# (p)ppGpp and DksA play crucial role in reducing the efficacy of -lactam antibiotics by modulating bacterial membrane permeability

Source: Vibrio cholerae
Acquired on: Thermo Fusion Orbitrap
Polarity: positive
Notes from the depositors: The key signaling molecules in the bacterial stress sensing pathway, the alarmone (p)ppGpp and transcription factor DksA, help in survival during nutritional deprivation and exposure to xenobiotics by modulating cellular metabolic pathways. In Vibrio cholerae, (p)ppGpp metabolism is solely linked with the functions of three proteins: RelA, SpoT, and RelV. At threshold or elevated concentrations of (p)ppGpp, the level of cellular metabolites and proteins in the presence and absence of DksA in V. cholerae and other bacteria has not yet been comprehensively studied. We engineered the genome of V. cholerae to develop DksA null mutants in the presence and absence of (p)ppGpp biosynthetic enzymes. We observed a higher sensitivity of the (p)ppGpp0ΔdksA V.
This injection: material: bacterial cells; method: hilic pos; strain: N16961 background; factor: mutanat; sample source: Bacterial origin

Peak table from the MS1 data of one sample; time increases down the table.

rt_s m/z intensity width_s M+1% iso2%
420 390.718 2.3e4 9 - -
420 414.215 2.2e4 11 - -
420 352.762 2.1e4 9 - -
420 278.830 2.1e4 7 - -
420 478.742 2.1e4 7 - -
420 552.675 2.0e4 7 - -
420 168.862 1.8e4 9 - -
420 488.677 1.3e4 11 - -
420 169.037 1.2e4 7 - -
420 196.952 1.0e4 11 - -
422 376.788 6.6e4 9 - -
422 276.832 5.4e4 9 - -
422 476.744 5.3e4 9 - -
422 316.786 4.9e4 9 - -
422 234.840 3.1e4 7 - -
422 378.786 2.9e4 7 - -
422 370.754 2.6e4 7 - -
422 214.850 2.5e4 35 - -
422 674.677 2.3e4 7 - -
422 289.141 1.9e4 11 - -
422 453.167 1.7e4 14 - -
422 648.654 1.6e4 7 - -
422 338.832 1.5e4 7 - -
422 512.721 1.3e4 7 - -
422 310.902 1.3e4 11 - -
424 532.807 7.2e4 7 - -
424 276.868 7.2e4 7 - -
424 348.785 6.7e4 9 - -
424 412.765 6.5e4 9 - -
424 670.719 6.5e4 7 - -
424 428.796 6.5e4 7 - -
424 382.221 6.1e4 9 - -
424 114.893 6.0e4 11 - -
424 358.814 5.8e4 7 - -
424 310.847 5.8e4 7 - -
424 474.765 5.0e4 9 - -
424 266.839 4.7e4 7 - -
424 180.872 4.6e4 9 - -
424 388.861 4.6e4 7 - -
424 276.850 4.6e4 7 - -
424 140.936 4.5e4 7 - -
424 271.131 4.2e4 12 - -
424 446.762 4.0e4 5 - -
424 432.851 3.8e4 7 - -
424 124.923 3.7e4 7 - -
424 138.919 3.1e4 9 - -
424 194.905 2.7e4 7 - -
424 360.812 2.0e4 7 - -
424 294.929 1.8e4 11 - -
424 448.741 1.6e4 7 - -
424 450.739 1.3e4 7 - -
424 357.240 1.3e4 11 - -
424 116.891 1.2e4 7 - -
425 114.894 2.9e4 9 - -
425 458.789 2.4e4 7 - -
425 483.076 2.3e4 11 - -
425 616.788 2.1e4 7 - -
425 329.173 1.3e4 9 - -
425 79.990 1.1e4 9 - -
425 392.906 1.1e4 7 - -
427 610.851 5.2e4 5 - -
429 586.891 6.2e4 9 - -
431 164.930 7.3e4 11 - -
431 750.897 4.9e4 9 - -
431 640.939 4.7e4 7 - -
431 520.919 4.3e4 9 - -
431 438.916 3.5e4 11 - -
431 460.924 2.6e4 7 - -
432 268.915 7.1e4 11 - -
432 738.917 7.0e4 11 - -
432 742.967 6.7e4 16 - -
432 832.900 6.2e4 9 - -
432 820.920 5.8e4 7 - -
432 80.948 5.8e4 14 - -
432 697.915 5.7e4 9 - -
432 779.918 5.7e4 7 - -
432 505.954 5.7e4 11 - -
432 646.912 5.6e4 9 - -
432 615.912 5.4e4 9 - -
432 517.935 5.3e4 7 - -
432 246.933 5.2e4 12 - -
432 861.921 5.1e4 7 - -
432 492.943 4.8e4 19 - -
432 533.909 4.3e4 7 - -
432 502.940 4.3e4 9 - -
432 794.923 4.1e4 21 - -
432 574.911 3.9e4 11 - -
432 624.931 3.7e4 7 - -
432 202.943 3.5e4 11 - -
432 602.922 3.3e4 11 - -
432 542.927 3.2e4 7 - -
432 825.938 2.9e4 12 - -
432 186.972 2.8e4 16 - -
432 482.943 2.5e4 7 - -
432 706.933 2.5e4 11 - -
432 630.918 2.5e4 17 - -
434 748.949 7.5e4 14 - -
434 789.951 7.4e4 14 - -
434 596.927 7.3e4 17 - -
434 707.948 6.9e4 14 - -
434 567.949 6.9e4 12 - -
434 810.919 6.9e4 9 - -
434 432.922 6.8e4 9 - -
434 656.914 6.6e4 9 - -
434 551.451 6.5e4 16 47 -
434 842.935 6.4e4 21 - -
434 666.946 6.3e4 12 - -
434 830.952 5.6e4 12 - -
434 931.944 5.5e4 12 67 -
434 625.945 5.5e4 12 - -
434 584.943 5.3e4 12 - -
434 543.942 4.8e4 11 - -
434 686.436 4.8e4 9 - -
434 912.956 4.7e4 14 - -
434 871.954 4.6e4 9 - -
434 404.973 4.6e4 16 - -
434 768.439 4.4e4 11 - -
434 268.957 4.3e4 23 - -
434 526.947 4.3e4 21 - -
434 924.939 4.2e4 17 - -
434 902.923 4.2e4 7 - -
434 731.956 4.1e4 16 - -
434 719.928 4.1e4 7 - -
434 645.434 3.9e4 9 114 -
434 727.438 3.9e4 12 131 -
434 614.466 3.8e4 16 - -
434 850.443 3.7e4 21 - -
434 328.936 3.7e4 12 - -
434 502.971 3.6e4 21 - -
434 187.026 3.5e4 21 - -
434 743.936 3.4e4 11 - -
434 809.441 3.4e4 12 - -
434 868.961 3.3e4 12 - -
434 574.945 3.2e4 17 - -
434 469.448 3.1e4 11 - -
434 712.920 3.0e4 16 - -
434 876.927 2.2e4 11 - -
436 934.969 7.4e4 21 - -
436 240.967 6.9e4 23 - -
436 960.965 6.4e4 21 70 -
436 838.462 5.9e4 21 - -
436 269.051 4.9e4 9 - -
436 328.954 4.1e4 24 - -
436 527.978 3.9e4 14 - -
436 941.977 3.8e4 17 - -
436 696.469 3.8e4 17 - -
436 268.740 3.6e4 23 - -
436 104.979 3.6e4 21 - -
436 270.978 3.6e4 24 - -
436 953.958 3.5e4 14 - -
436 819.473 3.4e4 21 - -
436 661.932 3.1e4 12 - -
438 268.943 6.9e4 16 - -
438 186.964 4.5e4 21 - -
438 269.258 4.2e4 21 - -
438 186.318 4.0e4 21 - -
438 187.677 3.9e4 19 - -
438 778.472 3.7e4 19 - -
438 553.974 2.8e4 17 - -
438 187.019 2.6e4 24 - -
438 105.003 2.2e4 24 - -
438 650.982 2.1e4 12 - -
439 900.976 7.4e4 21 - -
439 901.477 3.8e4 14 - -
439 655.467 3.2e4 19 - -
439 799.983 3.0e4 14 - -
439 322.970 2.5e4 16 - -
439 432.892 2.1e4 10 - -
441 637.971 6.7e4 17 - -
441 766.491 6.5e4 17 49 -
441 269.054 5.1e4 23 - -
441 467.102 5.0e4 24 45 -
441 889.496 4.8e4 12 - -
441 269.039 4.5e4 24 - -
441 352.755 4.5e4 17 - -
441 349.261 4.4e4 17 - -
441 737.471 4.0e4 19 59 -
441 478.979 3.9e4 17 - -
441 430.621 3.8e4 17 - -
441 492.960 3.8e4 21 - -
441 435.409 3.8e4 16 - -
441 486.977 3.8e4 19 - -
441 555.000 3.2e4 21 - -
441 518.127 2.8e4 12 - -
441 511.916 2.8e4 12 - -
441 105.279 2.7e4 21 - -
441 104.707 2.7e4 21 - -
441 556.469 2.7e4 12 100 -
441 635.978 2.2e4 16 - -
441 491.461 2.0e4 16 - -
443 754.511 7.1e4 12 - -
443 684.488 7.0e4 16 46 -
443 520.482 6.8e4 17 - -
443 713.509 6.4e4 12 57 -
443 672.508 6.3e4 12 - -
443 848.495 5.3e4 16 - -
443 970.998 5.0e4 16 - -
443 920.466 4.6e4 17 - -
443 877.516 4.6e4 10 - -
443 719.975 4.4e4 17 - -
